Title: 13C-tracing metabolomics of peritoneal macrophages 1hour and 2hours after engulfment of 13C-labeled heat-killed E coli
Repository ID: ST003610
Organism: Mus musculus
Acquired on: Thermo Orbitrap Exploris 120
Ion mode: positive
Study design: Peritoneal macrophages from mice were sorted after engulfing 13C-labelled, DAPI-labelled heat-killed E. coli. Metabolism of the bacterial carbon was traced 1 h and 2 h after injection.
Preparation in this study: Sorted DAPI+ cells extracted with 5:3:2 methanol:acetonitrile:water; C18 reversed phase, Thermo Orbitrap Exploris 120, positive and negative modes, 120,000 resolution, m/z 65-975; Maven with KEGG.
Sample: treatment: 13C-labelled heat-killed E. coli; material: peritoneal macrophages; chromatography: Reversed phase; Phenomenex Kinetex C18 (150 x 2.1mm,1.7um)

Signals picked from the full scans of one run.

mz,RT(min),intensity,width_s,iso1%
368.029,0.66,2.6e5,1,-
477.070,0.66,2.2e5,1,-
276.155,0.66,2.2e5,2,-
197.090,0.66,2.2e5,2,-
198.037,0.66,2.1e5,1,-
390.010,0.66,2.0e5,1,-
178.993,0.66,1.9e5,1,-
350.218,0.66,1.8e5,1,-
644.145,0.66,1.8e5,1,-
211.105,0.66,1.7e5,1,-
73.275,0.66,1.6e5,2,-
192.032,0.66,1.5e5,1,-
213.123,0.66,1.5e5,1,-
255.095,0.66,1.2e5,2,-
203.139,0.67,3.4e5,3,-
229.032,0.67,1.7e5,2,-
208.982,0.67,6.8e5,5,-
383.965,0.67,1.0e5,5,-
367.991,0.68,6.4e5,5,13
576.979,0.68,1.6e5,1,-
320.865,0.68,1.4e5,1,-
441.788,0.68,1.2e5,2,-
451.013,0.68,7.7e4,2,-
285.903,0.68,6.9e4,1,-
406.132,0.68,9.7e4,1,-
177.025,0.68,8.7e4,1,-
259.113,0.68,8.2e4,2,-
354.039,0.68,7.4e4,1,-
203.103,0.68,6.9e4,2,-
275.135,0.68,6.6e4,1,-
465.968,0.69,2.0e5,5,-
275.100,0.69,9.5e4,2,-
110.027,0.69,7.5e4,3,-
560.054,0.69,1.4e5,5,-
400.157,0.69,1.2e5,1,-
76.039,0.70,1.5e5,3,-
215.139,0.70,8.8e4,5,-
533.016,0.70,7.6e4,1,-
630.156,0.70,6.3e4,2,-
294.095,0.70,5.1e5,2,-
